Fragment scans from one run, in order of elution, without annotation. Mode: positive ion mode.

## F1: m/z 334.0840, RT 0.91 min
158.974 13
176.984 8
252.030 9
269.010 3
270.042 81
271.044 7
288.052 100
289.055 7
293.058 65
294.061 6
311.068 18
334.086 4

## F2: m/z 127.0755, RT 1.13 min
53.039 3
55.054 3
57.034 9
67.054 16
69.033 5
71.049 5
79.054 12
81.033 8
81.070 82
82.065 8
82.073 4
83.049 6
85.028 8
85.051 9
85.065 21
86.096 4
99.044 12
100.075 4
109.028 12
109.065 23
109.101 5
127.073 100

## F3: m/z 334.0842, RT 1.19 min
158.973 9
176.984 6
252.031 7
270.042 63
271.046 5
288.052 81
289.055 6
293.058 100
294.060 9
311.068 25
334.083 6

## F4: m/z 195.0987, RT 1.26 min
69.045 4
98.071 3
113.963 4
135.044 3
136.039 4
165.088 100
166.092 4
178.086 10

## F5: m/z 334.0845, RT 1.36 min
158.974 13
176.984 8
224.036 3
252.030 9
270.042 88
271.045 5
288.052 100
289.055 6
293.058 60
294.061 5
311.068 17
334.083 4

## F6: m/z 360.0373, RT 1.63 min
72.081 4
114.102 6
115.105 2
116.107 3
201.095 3
216.123 3
257.088 6
258.092 2
272.080 2
319.194 3
337.204 3
360.037 100

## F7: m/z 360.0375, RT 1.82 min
81.070 3
116.107 10
123.116 3
216.123 6
257.089 10
272.080 3
319.192 5
337.204 4
360.037 100

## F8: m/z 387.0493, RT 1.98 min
101.982 6
113.059 12
243.010 7
247.166 42
255.009 14
288.219 7
317.786 6
323.002 11
387.047 100

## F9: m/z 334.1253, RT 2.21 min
158.973 7
176.984 4
230.078 4
252.030 4
269.010 2
270.042 45
271.044 3
275.088 4
288.052 58
289.056 3
293.057 43
294.061 4
311.068 11
334.125 100

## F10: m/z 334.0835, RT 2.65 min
158.974 8
176.984 5
252.030 5
265.015 3
269.011 3
270.042 62
271.044 5
288.052 74
289.055 6
293.058 100
294.061 9
311.068 26
334.085 11

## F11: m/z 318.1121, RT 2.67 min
102.091 4
193.085 3
229.073 3
246.088 3
253.038 3
254.068 11
267.054 3
271.049 3
272.080 100
273.083 6
277.036 3
277.106 5
281.079 5
290.091 31
295.096 10

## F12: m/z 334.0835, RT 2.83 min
158.973 8
252.030 7
270.042 66
271.045 4
274.164 4
288.052 77
289.055 7
293.058 100
294.061 8
311.069 40
312.073 4
334.085 14

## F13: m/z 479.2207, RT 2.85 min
161.055 11
173.054 13
205.080 24
217.080 15
237.107 12
249.106 100
250.109 7
261.107 6
281.132 6
387.171 37
419.197 22

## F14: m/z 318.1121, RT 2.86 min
121.064 3
137.060 3
151.073 3
163.072 8
233.078 4
254.069 9
272.080 100
273.083 5
277.105 15
290.091 30
295.095 10

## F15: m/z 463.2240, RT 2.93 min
205.080 22
237.107 12
249.106 100
250.109 5
463.224 15

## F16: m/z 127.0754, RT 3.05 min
57.034 3
57.070 2
67.054 10
69.033 3
71.049 6
79.054 10
81.070 80
82.065 5
82.073 4
83.049 3
85.028 4
85.051 7
85.065 19
99.044 3
99.080 5
100.076 3
109.028 4
109.065 40
109.101 3
127.073 100

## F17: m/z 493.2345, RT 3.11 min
173.054 5
205.080 14
217.080 9
237.106 6
249.106 100
250.109 5
261.106 9
281.133 6
399.171 5
431.197 21
463.224 11

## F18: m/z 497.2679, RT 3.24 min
151.072 81
163.072 100
165.088 63
177.088 14
195.099 76
196.102 3
197.114 7
207.099 16
209.114 9
227.125 17
239.125 71
240.127 4
271.151 8

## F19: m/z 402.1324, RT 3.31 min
116.107 4
209.048 3
225.042 4
227.058 8
235.025 4
245.069 4
253.038 19
271.048 100
272.052 7
279.055 4
289.059 28
294.064 9
297.063 13
315.074 88
316.077 8
320.079 6
325.070 8
333.085 34
338.090 25
339.092 3
356.101 4
361.108 3

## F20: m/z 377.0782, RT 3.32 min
223.005 100
224.008 7
236.984 4
241.015 13
251.036 3
254.995 5
264.031 6
265.987 8
269.046 4
295.025 6
313.036 20
331.047 17
335.044 8
336.052 67
337.055 7
354.062 8
377.078 9

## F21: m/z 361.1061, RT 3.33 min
207.033 5
209.048 6
225.043 7
227.059 17
235.026 4
245.069 5
253.038 24
271.048 100
272.052 7
276.053 3
289.059 27
294.064 9
297.064 8
315.074 65
316.078 6
321.051 3
321.130 65
333.085 26
338.090 13
339.063 8

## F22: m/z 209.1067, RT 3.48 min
137.059 4
138.063 7
144.088 10
146.104 3
162.099 7
164.078 4
166.095 3
172.083 7
175.070 17
180.110 6
190.094 100
191.096 14
209.106 70

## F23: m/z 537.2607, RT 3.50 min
173.054 5
205.080 38
217.080 10
237.107 19
249.107 90
250.109 4
261.106 76
262.109 4
281.132 13
289.103 6
293.133 50
319.126 4
325.159 30
337.158 52
338.161 4
475.224 100
476.226 11
507.250 21

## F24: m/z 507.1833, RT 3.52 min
191.031 2
192.039 3
205.047 5
217.047 1
218.054 3
221.042 3
249.106 19
263.052 8
275.052 4
281.133 4
291.047 2
293.062 31
294.066 2
305.063 2
333.093 2
333.130 1
337.159 5
349.088 2
350.091 2
363.104 3
489.170 3
507.180 100

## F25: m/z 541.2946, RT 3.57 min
151.072 10
163.072 35
165.088 100
177.088 81
195.098 97
196.102 4
207.098 85
208.102 4
209.114 4
227.124 4
239.125 26
241.140 3
253.140 5
271.151 5
283.151 38
289.161 3
301.161 10
315.177 6

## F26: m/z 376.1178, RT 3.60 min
142.029 18
242.054 14
257.078 100
258.081 7
376.117 16

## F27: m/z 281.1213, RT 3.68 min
69.070 5
81.070 4
83.085 4
95.085 5
97.101 5
109.101 3
120.081 5
230.081 15
231.084 4
245.080 3
248.091 16
249.095 4
262.107 100
263.110 30
281.120 39

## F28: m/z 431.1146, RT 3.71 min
105.033 36
117.070 9
132.995 5
145.065 4
173.059 38
203.085 24
204.092 5
214.107 5
220.088 6
231.081 15
232.086 4
235.111 6
247.111 39
248.115 5
259.075 5
263.106 100
264.110 12
276.077 4
277.085 5
291.101 16
292.107 4
389.129 3

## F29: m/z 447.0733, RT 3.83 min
252.077 4
267.064 3
268.072 4
269.080 8
279.064 5
280.072 4
297.075 23
298.079 3
308.067 20
325.070 100
326.076 35
327.081 3
447.073 69

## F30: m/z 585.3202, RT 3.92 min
165.088 100
177.088 28
195.098 100
196.102 4
207.098 33
241.140 4
253.140 3
271.151 6
283.151 19
289.161 4
301.161 5

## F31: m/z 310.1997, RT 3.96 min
55.054 3
95.085 3
97.101 7
139.039 3
154.050 80
155.053 9
162.054 4
167.070 5
168.065 23
169.068 4
182.081 6
196.096 25
222.112 15
225.112 4
226.115 6
291.177 15
292.125 5
292.190 100
293.191 10
310.198 75

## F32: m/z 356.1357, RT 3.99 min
81.070 3
83.049 3
95.049 2
95.085 2
109.101 3
121.065 3
130.065 3
137.060 3
139.039 6
151.074 3
161.060 3
162.067 2
165.090 3
179.034 3
207.100 2
214.122 6
307.060 2
323.090 5
337.104 5
338.105 3
339.085 5
356.137 100

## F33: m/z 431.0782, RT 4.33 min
252.041 11
252.077 6
253.085 13
254.091 2
255.065 3
268.072 2
281.080 26
282.085 4
284.067 5
292.072 3
295.059 2
309.075 48
310.082 49
311.086 6
341.046 2
384.060 5
385.068 4
394.045 2
431.078 100

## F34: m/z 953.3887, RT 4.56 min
226.071 8
275.117 3
299.115 9
370.115 4
441.188 11
517.183 100
518.186 17
535.194 44
536.197 8

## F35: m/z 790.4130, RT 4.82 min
216.065 38
230.081 11
258.112 12
284.127 7
354.205 100
355.209 15
372.216 5

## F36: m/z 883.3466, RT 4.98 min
301.142 4
354.263 4
372.274 4
421.161 55
422.164 13
441.187 100
442.190 15
462.187 3
465.150 92
466.154 22
493.146 7
494.149 9

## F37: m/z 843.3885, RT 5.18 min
337.140 7
399.176 3
425.192 100
426.196 18
439.170 5
440.172 5
441.181 72
442.187 12
843.388 11

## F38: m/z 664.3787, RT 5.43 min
262.180 100
263.183 12
292.190 3
354.205 11
355.209 4

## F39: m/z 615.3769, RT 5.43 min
216.065 4
262.180 17
354.205 100
355.209 12

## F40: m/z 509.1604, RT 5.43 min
259.077 8
276.091 18
277.087 100
278.090 7
509.161 84

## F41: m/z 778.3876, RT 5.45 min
337.140 6
354.206 3
376.187 87
377.190 11
417.214 12
425.192 100
426.196 13

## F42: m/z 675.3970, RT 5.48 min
120.081 4
139.039 4
168.065 4
208.097 4
216.065 5
217.086 3
237.086 4
262.180 4
273.073 18
276.158 4
290.175 5
291.182 35
292.187 4
322.200 91
323.204 10
337.140 6
354.205 100
355.209 13
424.184 6
425.192 16

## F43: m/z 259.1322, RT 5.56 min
83.049 37
91.054 12
93.070 29
105.070 56
119.085 15
125.060 11
139.039 87
139.075 7
147.080 20
151.075 9
167.070 59
171.116 10
181.101 11
199.111 13
200.119 7
216.065 48
217.068 13
217.086 15
226.098 9
227.106 11
231.137 21
259.136 100

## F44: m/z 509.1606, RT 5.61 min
259.077 8
276.091 17
277.087 100
278.091 7
509.161 89

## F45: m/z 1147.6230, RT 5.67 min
316.119 3
334.130 4
350.126 4
352.142 45
353.145 4
370.152 21
375.157 6
575.277 25
576.280 5
593.287 47
594.290 8
611.297 100
612.300 17
629.307 3
634.313 27
635.316 5
870.453 27
871.455 7

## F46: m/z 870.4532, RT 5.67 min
316.119 4
334.131 6
350.127 4
352.142 60
353.145 5
370.152 31
375.158 7
575.277 21
576.281 4
593.287 44
594.292 8
608.253 4
611.298 100
612.301 18
629.308 5
634.314 24
635.318 5
870.452 5

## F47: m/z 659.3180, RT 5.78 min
134.096 7
139.039 4
140.034 4
249.065 18
278.175 100
279.178 8
382.154 60
383.157 8

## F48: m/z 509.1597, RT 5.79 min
259.077 8
276.091 15
277.087 100
278.091 8
509.161 70

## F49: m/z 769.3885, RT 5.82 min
176.044 1
235.130 4
311.127 4
312.131 1
337.141 3
349.142 2
354.203 1
364.162 1
367.187 2
381.168 3
382.174 2
384.216 2
385.219 2
399.180 1
425.192 28
426.196 4
543.235 2
557.249 2
609.280 4
681.337 7
682.340 2
769.389 100

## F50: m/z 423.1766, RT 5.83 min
335.052 19
364.127 3
367.078 100
368.081 13
379.151 37
380.154 6
382.154 4
391.114 9
392.121 8
393.130 13
423.183 70

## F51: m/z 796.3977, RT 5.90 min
364.188 23
391.187 5
392.182 100
393.186 15
409.198 50
410.194 46
411.197 6

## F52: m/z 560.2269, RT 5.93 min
177.091 15
189.091 6
195.101 4
205.086 27
207.101 100
208.104 6
217.085 10
219.101 18
342.133 82
343.136 10
354.133 7
560.226 80

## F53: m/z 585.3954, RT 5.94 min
239.161 1
369.224 25
370.227 2
481.348 1
585.396 100

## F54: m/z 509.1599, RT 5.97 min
259.077 7
276.091 16
277.087 100
278.091 7
278.174 9
509.160 83

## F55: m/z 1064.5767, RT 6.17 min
220.060 9
232.060 25
246.075 17
258.075 4
260.091 5
264.050 24
276.086 7
288.086 6
298.106 11
312.122 17
314.138 9
316.117 3
368.184 100
369.188 11
386.195 39
387.198 4

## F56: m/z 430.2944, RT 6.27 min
85.065 16
97.065 100
109.065 39
113.059 14
145.101 10
147.117 9
161.132 13
170.117 11
173.132 34
214.107 37
253.195 19
269.190 69
270.193 22
271.205 41
353.246 30
354.250 11
393.277 12
394.277 10
411.287 14
411.326 12
412.285 32
413.302 16

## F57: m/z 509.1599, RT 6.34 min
81.070 4
95.085 4
104.107 4
120.081 5
184.073 5
259.077 7
276.091 17
277.087 100
278.091 7
337.273 16
509.161 78

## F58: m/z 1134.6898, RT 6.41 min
155.010 5
282.278 8
313.273 100
314.276 8
393.239 6
436.281 20
454.291 30

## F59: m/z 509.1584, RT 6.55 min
100.075 10
259.076 7
273.073 5
276.091 16
277.087 100
278.091 7
509.161 79

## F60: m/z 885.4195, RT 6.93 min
608.253 100
609.255 24
649.279 17
650.281 5

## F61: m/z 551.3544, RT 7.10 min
86.096 7
125.000 3
184.073 70
185.077 6
551.355 100

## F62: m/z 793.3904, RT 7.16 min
337.140 7
391.187 47
392.190 7
399.177 24
400.180 3
425.192 100
426.196 15
793.390 13

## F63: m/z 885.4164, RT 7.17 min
608.253 100
609.255 17
649.279 18
650.282 4

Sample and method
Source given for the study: Alternaria
Instrument: Q Exactive
Preparation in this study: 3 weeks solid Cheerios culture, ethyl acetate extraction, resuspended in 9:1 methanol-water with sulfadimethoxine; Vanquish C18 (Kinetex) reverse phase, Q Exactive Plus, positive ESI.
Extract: ethyl acetate
Time: 3 weeks
Material: fungal culture extract
Method: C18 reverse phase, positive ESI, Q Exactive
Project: Chemical and Genetic Fungal Diversity
Accession: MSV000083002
